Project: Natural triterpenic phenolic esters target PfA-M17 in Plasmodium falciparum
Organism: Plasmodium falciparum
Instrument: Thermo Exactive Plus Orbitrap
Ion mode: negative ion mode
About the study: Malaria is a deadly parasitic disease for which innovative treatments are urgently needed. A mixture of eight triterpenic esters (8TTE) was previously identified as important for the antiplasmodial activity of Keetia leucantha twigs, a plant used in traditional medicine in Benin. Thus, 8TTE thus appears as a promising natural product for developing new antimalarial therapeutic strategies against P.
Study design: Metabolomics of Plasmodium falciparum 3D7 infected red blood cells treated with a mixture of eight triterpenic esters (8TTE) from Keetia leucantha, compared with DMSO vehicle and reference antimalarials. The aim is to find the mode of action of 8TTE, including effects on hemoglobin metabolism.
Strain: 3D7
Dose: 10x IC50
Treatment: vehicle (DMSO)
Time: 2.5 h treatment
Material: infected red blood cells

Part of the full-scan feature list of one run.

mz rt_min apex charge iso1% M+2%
247.118 15.01 5.4e5 1 15 -
143.071 15.02 1.8e6 1 8 20
226.144 15.02 1.7e6 1 14 -
347.170 15.02 1.7e6 1 17 -
286.165 15.02 6.9e5 1 15 14
402.249 15.03 2.0e6 1 24 2
406.244 15.03 1.1e6 1 20 -
279.106 15.05 4.5e5 - - -
610.111 15.06 3.8e6 1 23 8
191.019 15.06 2.0e6 - - -
304.552 15.06 1.9e6 2 20 -
350.920 15.07 4.3e6 - - -
214.181 15.07 2.2e6 - - -
225.113 15.07 1.8e6 1 13 -
359.124 15.09 6.5e5 1 19 -
243.171 15.10 5.3e5 - - -
188.092 15.12 2.2e6 1 9 -
217.071 15.13 2.8e6 - - -
258.207 15.13 1.0e6 1 14 -
214.181 15.16 2.2e6 - - -
657.940 15.17 2.5e6 1 10 4
503.958 15.17 9.6e5 1 8 -
465.981 15.17 3.8e6 1 9 3
402.010 15.17 2.9e6 1 10 2
328.249 15.17 2.6e6 1 20 -
354.983 15.17 9.5e5 1 8 -
189.076 15.17 8.7e5 1 9 -
300.181 15.17 5.9e5 1 16 -
156.946 15.18 2.9e6 - - -
579.026 15.18 2.2e6 1 14 5
240.484 15.18 1.0e6 - - -
343.259 15.18 5.9e5 1 20 -
129.055 15.18 5.0e5 - - -
354.922 15.18 4.8e5 - - -
202.108 15.19 1.1e6 1 10 -
396.993 15.19 1.1e6 1 11 -
159.066 15.20 3.4e6 1 7 -
337.034 15.20 1.3e6 1 9 4
322.003 15.20 8.7e5 - - -
645.013 15.20 7.4e5 1 16 -
256.228 15.20 6.6e5 1 15 -
191.019 15.21 2.4e6 - - -
171.066 15.21 1.5e6 1 9 -
354.973 15.21 1.1e6 1 6 -
353.029 15.21 8.3e5 1 12 -
286.933 15.22 1.7e6 - - -
747.935 15.22 1.6e6 1 14 -
302.233 15.22 7.7e5 1 14 -
169.086 15.22 5.6e5 - - -
796.868 15.26 3.5e6 1 11 7
241.317 15.26 2.1e6 - - -
552.892 15.26 1.1e6 1 7 7
142.123 15.26 8.2e5 - - -
272.937 15.26 4.9e5 - - -
264.338 15.26 4.7e5 - - -
184.985 15.27 2.6e6 1 3 -
265.071 15.27 1.2e6 - - -
264.921 15.27 1.1e6 - - -
982.082 15.27 9.8e5 1 29 10
287.197 15.27 5.4e5 - - -
289.951 15.27 4.9e5 - - -
241.317 15.28 2.1e6 - - -
290.948 15.28 2.1e6 1 7 -
264.832 15.28 1.1e6 - - -
200.129 15.28 6.2e5 - - -
176.935 15.28 5.7e5 - - -
278.966 15.28 5.3e5 - - -
157.086 15.29 3.9e6 - - -
264.959 15.29 3.8e6 - - -
137.024 15.29 2.6e6 - - -
706.873 15.29 2.1e6 - - -
264.961 15.29 1.4e6 - - -
264.983 15.29 1.4e6 - - -
732.119 15.29 1.1e6 1 23 -
203.092 15.29 6.5e5 - - -
167.978 15.29 5.6e5 - - -
185.081 15.30 2.5e6 - - -
155.071 15.30 2.3e6 - - -
172.097 15.30 1.1e6 1 9 -
264.834 15.30 8.9e5 - - -
264.918 15.30 7.4e5 - - -
264.964 15.30 5.9e5 - - -
654.903 15.30 5.2e5 - - -
264.936 15.30 5.0e5 - - -
284.222 15.31 2.1e6 1 18 -
388.944 15.31 1.9e6 1 8 -
142.123 15.31 9.2e5 - - -
300.217 15.32 7.2e5 - - -
547.732 15.32 6.1e5 2 57 -
200.129 15.32 4.9e5 - - -
787.941 15.33 1.5e6 1 14 -
162.982 15.33 8.7e5 - - -
250.121 15.33 5.6e5 1 15 43
185.081 15.34 4.5e6 1 9 -
274.165 15.34 3.3e6 - - -
748.918 15.34 3.0e6 1 14 5
141.092 15.34 6.9e5 1 10 -
442.016 15.35 4.3e6 1 12 2
191.092 15.35 2.3e6 - - -
697.946 15.36 8.9e5 1 13 -
260.488 15.36 6.8e5 - - -
240.976 15.37 2.2e6 1 3 -
279.147 15.37 5.9e5 1 14 -
418.954 15.37 4.8e5 - - -
275.169 15.37 4.5e5 - - -
244.155 15.37 4.1e6 1 13 -
658.924 15.37 2.7e6 1 15 5
400.944 15.37 2.5e6 1 8 3
246.941 15.37 1.8e6 - - -
290.160 15.38 9.7e5 1 14 -
504.942 15.38 8.4e5 - - -
266.116 15.38 8.1e5 1 15 35
199.968 15.38 6.7e5 - - -
966.927 15.38 4.6e5 1 21 -
303.192 15.39 2.2e6 1 15 -
182.118 15.39 4.5e5 - - -
508.975 15.40 4.4e5 - - -
989.954 15.41 1.0e6 1 23 -
262.121 15.41 7.2e5 1 11 32
226.144 15.42 2.7e6 1 14 -
286.165 15.42 1.6e6 1 18 -
376.079 15.44 6.9e5 - - -
252.992 15.45 7.2e5 2 19 -
238.071 15.45 7.0e5 1 15 -
126.500 15.45 5.4e5 - - -
158.922 15.45 4.8e5 - - -
238.891 15.46 5.9e5 - - -
306.191 15.47 3.1e6 1 17 -
171.066 15.47 1.3e6 1 9 -
847.466 15.47 6.5e5 1 24 -
524.960 15.47 4.5e5 - - -
285.147 15.48 6.2e5 - - -
174.113 15.49 3.7e6 - - -
288.181 15.49 3.6e6 - - -
401.015 15.50 6.5e5 1 14 -
289.165 15.51 2.4e6 1 17 -
200.092 15.51 1.1e6 - - -
366.927 15.51 7.7e5 - - -
266.133 15.51 5.6e5 1 20 -
527.969 15.54 1.5e6 1 11 -
883.159 15.54 7.2e5 1 26 8
430.120 15.54 5.9e5 1 17 -
734.862 15.54 4.3e5 1 17 -
415.353 15.55 1.8e6 1 25 3
428.131 15.55 1.1e6 2 47 -
411.395 15.56 5.2e5 1 26 -
391.309 15.57 7.6e5 1 23 32
321.194 15.57 5.2e5 1 17 -
528.235 15.58 7.4e5 2 41 -
404.264 15.59 2.7e6 1 23 2
386.254 15.59 9.2e5 1 20 -
332.207 15.59 5.8e5 1 17 -
652.209 15.64 1.0e6 1 32 6
402.249 15.64 5.3e5 1 22 -
325.601 15.65 1.6e6 2 31 -
288.145 15.65 8.0e5 1 14 -
254.066 15.66 1.1e6 1 13 -
298.238 15.67 3.9e6 1 18 1
427.123 15.67 1.3e6 2 38 -
392.265 15.67 5.1e5 - - -
413.126 15.68 5.6e5 2 32 -
533.416 15.70 1.2e6 1 32 -
545.416 15.70 4.6e5 - - -
258.134 15.71 6.1e5 1 14 -
383.291 15.71 4.8e5 1 22 -
397.306 15.72 2.5e6 1 24 3
334.223 15.74 4.5e5 1 16 16
406.280 15.75 6.5e5 1 24 -
533.077 15.75 4.5e5 2 36 -
300.254 15.76 1.7e6 1 19 3
296.186 15.79 2.4e6 1 17 -
271.202 15.79 1.6e6 1 15 -
256.228 15.80 3.0e6 1 16 1
401.338 15.83 1.0e6 - - -
577.770 15.83 6.5e5 2 58 -
345.239 15.83 1.2e6 1 18 3
420.260 15.83 7.4e5 1 24 -
272.223 15.84 2.0e6 1 16 -
395.291 15.90 1.3e6 1 25 -
509.746 15.91 4.8e5 2 55 -
629.655 15.96 7.0e5 2 68 -
385.307 15.96 4.8e5 1 23 -
343.260 15.97 1.8e6 1 20 2
260.186 15.97 7.0e5 1 15 -
462.191 15.97 4.3e5 1 20 -
399.322 15.98 1.0e6 1 23 -
270.207 15.99 4.1e6 1 16 1
286.166 16.00 9.7e5 1 16 -
356.207 16.01 9.2e5 1 19 -
404.265 16.03 1.2e6 1 22 -
386.254 16.03 4.6e5 1 23 -
268.228 16.04 1.4e6 1 17 -
300.217 16.04 1.2e6 1 17 -
254.212 16.06 1.3e6 1 16 -
535.084 16.07 1.9e6 2 38 -
274.166 16.09 3.4e6 1 14 1
449.286 16.09 4.6e5 1 22 -
532.186 16.11 8.1e5 2 55 -
388.270 16.17 9.3e5 1 22 -
374.254 16.18 6.1e5 1 21 -
319.212 16.19 3.9e6 1 18 1
261.134 16.19 2.3e6 1 14 -
355.260 16.19 9.0e5 1 20 -
327.198 16.19 5.7e5 1 19 -
459.343 16.20 1.3e6 1 26 4
273.182 16.20 8.9e5 1 14 -
359.255 16.21 2.0e6 1 20 -
389.301 16.21 6.9e5 1 23 -
432.259 16.23 1.1e6 1 24 -
264.244 16.24 7.1e5 - - -
272.150 16.24 4.8e5 1 15 -
517.421 16.26 8.5e5 1 32 5
372.239 16.28 4.4e5 1 21 -
314.197 16.30 1.6e6 1 18 -
808.117 16.31 1.2e6 1 29 5
403.555 16.31 1.0e6 2 27 -
296.186 16.32 7.1e5 1 17 -
404.265 16.34 3.5e6 1 22 -
290.197 16.34 9.1e5 1 16 -
533.416 16.35 1.2e6 1 33 6
431.275 16.36 9.4e5 1 21 -
476.370 16.38 2.6e6 1 27 4
448.291 16.39 5.8e5 1 23 -
306.192 16.40 8.6e5 1 16 -
350.218 16.40 7.3e5 1 18 -
392.265 16.40 4.3e5 - - -
282.147 16.41 4.1e6 1 13 33
357.312 16.41 3.7e6 1 21 2
501.335 16.41 6.2e5 1 28 8
402.249 16.41 5.4e5 1 21 -
515.406 16.42 7.4e5 1 30 -
393.289 16.42 6.4e5 1 24 29
505.349 16.43 8.5e5 1 26 -
420.260 16.44 3.7e6 1 22 3
268.228 16.44 2.8e6 1 17 1
387.286 16.44 1.0e6 1 23 -
359.124 16.44 7.0e5 1 19 -
351.265 16.44 6.7e5 1 21 -
263.153 16.44 5.5e5 1 15 33
287.197 16.45 3.9e6 1 16 -
258.170 16.45 3.1e6 1 14 -
315.228 16.45 4.6e5 - - -
270.243 16.46 1.6e6 1 17 -
401.265 16.46 6.8e5 1 22 -
461.287 16.49 5.0e5 1 22 -
634.320 16.51 2.9e6 1 31 7
355.296 16.53 6.8e5 1 23 -
296.222 16.53 4.8e5 1 20 -
415.317 16.53 4.7e5 1 26 -
447.307 16.54 8.7e5 1 26 -
270.171 16.55 5.9e5 1 16 -
259.166 16.56 1.6e6 1 13 -
295.142 16.56 4.8e5 1 13 32
628.647 16.61 1.4e6 2 70 -
279.207 16.61 4.5e5 1 18 -
459.307 16.64 2.9e6 1 25 4
285.254 16.64 8.1e5 1 17 -
440.312 16.64 6.3e5 1 26 -
266.176 16.64 5.7e5 1 17 -
345.275 16.65 6.1e5 1 19 -
425.265 16.65 5.4e5 1 26 -
314.197 16.66 1.7e6 1 17 -
344.244 16.66 4.7e5 1 20 -
302.196 16.69 7.9e5 1 16 -
547.432 16.70 2.7e6 1 33 6
272.186 16.70 8.4e5 1 16 -
528.437 16.70 7.6e5 1 31 4
343.260 16.73 2.2e6 1 20 2
545.416 16.74 7.5e5 1 31 -
289.165 16.75 1.0e6 1 16 -
432.180 16.79 1.9e6 1 21 5
294.111 16.80 4.4e5 1 14 34
258.134 16.81 6.0e5 1 15 -
445.698 16.84 2.7e6 2 47 -
892.403 16.84 1.1e6 1 45 14
332.261 16.84 5.7e5 1 17 -
559.395 16.85 7.3e5 1 31 6
533.416 16.87 5.2e5 1 30 -
278.175 16.90 8.1e5 1 17 -
601.515 16.91 2.1e6 1 38 7
401.337 16.91 6.9e5 1 22 -
300.246 16.92 6.0e5 1 18 -
445.364 16.92 5.0e5 1 29 -
544.432 16.93 6.5e5 1 31 6
314.269 16.93 6.0e5 1 21 -
459.379 16.94 2.8e6 1 26 4
261.134 16.94 1.9e6 1 14 -
529.421 17.01 2.7e6 1 31 5
284.187 17.01 2.0e6 1 16 -
387.286 17.02 1.2e6 1 23 -
264.137 17.02 1.0e6 1 14 37
515.405 17.02 5.1e5 1 27 -
429.369 17.05 3.5e6 1 28 -
316.212 17.05 1.7e6 1 18 -
250.181 17.05 5.1e5 1 18 -
388.270 17.05 4.5e5 1 23 -
499.411 17.06 3.8e6 1 32 5
252.196 17.06 7.7e5 1 16 -
513.390 17.10 3.0e6 1 31 5
443.348 17.11 1.4e6 1 24 4
531.400 17.11 6.7e5 - - -
397.306 17.11 3.7e6 1 24 3
318.191 17.13 4.7e5 1 16 -
258.134 17.14 3.2e6 1 13 1
487.302 17.14 5.2e5 1 29 -
284.258 17.15 6.8e5 1 22 -
332.261 17.17 1.2e6 1 17 5
343.259 17.19 1.6e6 1 20 -
483.416 17.19 1.2e6 1 33 5
497.395 17.19 1.1e6 1 29 -
300.218 17.21 7.0e5 1 19 -
258.170 17.23 8.5e5 1 14 4
302.160 17.23 8.4e5 1 16 -
353.280 17.25 1.8e6 1 22 -
256.155 17.25 1.4e6 1 17 -
262.165 17.27 5.1e5 1 13 -
493.364 17.28 4.4e5 1 30 -
359.291 17.32 3.0e6 1 22 -
299.270 17.32 1.7e6 1 20 -
427.280 17.33 5.4e5 1 23 -
420.286 17.33 5.2e5 1 27 -
375.278 17.33 5.0e5 - - -
441.296 17.33 2.1e6 1 24 4
368.184 17.33 7.3e5 1 18 31
371.254 17.33 4.8e5 1 22 -
545.343 17.34 2.9e6 1 30 5
332.207 17.34 2.6e6 1 17 -
399.322 17.34 2.6e6 1 25 3
425.265 17.34 1.8e6 1 25 3
552.437 17.34 1.3e6 1 34 7
529.012 17.34 8.1e5 1 22 -
425.301 17.34 7.0e5 1 25 -
339.301 17.34 6.7e5 1 24 -
512.406 17.34 4.4e5 1 29 -
459.307 17.36 1.1e6 1 26 -
491.312 17.37 9.0e5 1 37 6
278.176 17.39 2.0e6 1 16 -
338.197 17.39 1.3e6 1 19 -
512.370 17.39 5.5e5 - - -
340.249 17.39 4.6e5 1 22 -
271.239 17.39 4.4e5 - - -
627.639 17.40 5.8e5 2 68 -
422.302 17.41 8.1e5 1 24 -
353.280 17.42 3.5e6 1 20 2
260.150 17.42 1.4e6 1 13 -
296.186 17.43 1.4e6 1 18 -
453.442 17.44 4.7e5 1 32 -
428.312 17.46 7.0e5 1 24 -
274.202 17.49 3.0e6 1 17 -
266.212 17.49 6.8e5 1 20 -
356.207 17.49 4.5e5 1 19 -
485.431 17.50 9.2e5 1 29 -
457.400 17.50 5.7e5 1 28 -
314.197 17.51 2.3e6 1 19 -
499.411 17.52 3.8e6 1 30 5
332.261 17.52 1.8e6 1 16 4
284.259 17.52 1.1e6 1 21 -
429.369 17.52 9.9e5 1 26 -
570.484 17.52 7.1e5 1 33 -
299.233 17.52 7.0e5 1 18 -
316.212 17.53 2.4e6 1 16 -
335.210 17.53 9.8e5 1 18 32
387.286 17.53 5.5e5 1 23 -
264.137 17.53 5.1e5 1 14 31
284.186 17.55 3.2e6 1 17 -
310.238 17.55 4.7e5 1 17 -
282.243 17.56 1.7e6 1 18 -
529.421 17.58 4.6e5 1 32 -
543.400 17.61 9.3e5 1 32 -
278.116 17.61 7.6e5 1 15 34
526.385 17.62 2.7e6 1 30 5
459.307 17.63 2.0e6 1 24 -
436.318 17.63 1.7e6 1 25 -
441.297 17.63 7.1e5 - - -
483.307 17.63 7.0e5 1 24 -
302.160 17.63 5.1e5 1 17 -
527.405 17.64 4.2e6 1 33 5
350.920 17.64 2.2e6 - - -
439.281 17.64 1.8e6 1 28 -
308.147 17.64 1.5e6 1 14 -
441.333 17.64 1.5e6 1 26 -
525.354 17.64 1.1e6 1 28 -
452.313 17.64 8.2e5 1 29 -
386.254 17.64 6.0e5 1 20 -
402.249 17.64 5.3e5 1 23 -
454.327 17.64 5.2e5 1 24 -
287.165 17.64 4.7e5 - - -
288.162 17.65 2.0e6 - - -
566.453 17.65 1.6e6 1 38 6
475.278 17.65 1.6e6 1 25 -
442.281 17.65 1.1e6 1 24 -
253.155 17.65 8.1e5 1 13 -
522.354 17.65 8.1e5 1 32 -
331.172 17.65 7.5e5 1 12 -
400.233 17.65 7.4e5 1 21 -
471.343 17.65 7.2e5 1 31 -
262.121 17.65 6.7e5 1 13 30
540.365 17.65 4.9e5 1 31 -
559.359 17.65 4.6e5 - - -
413.348 17.65 4.5e5 - - -
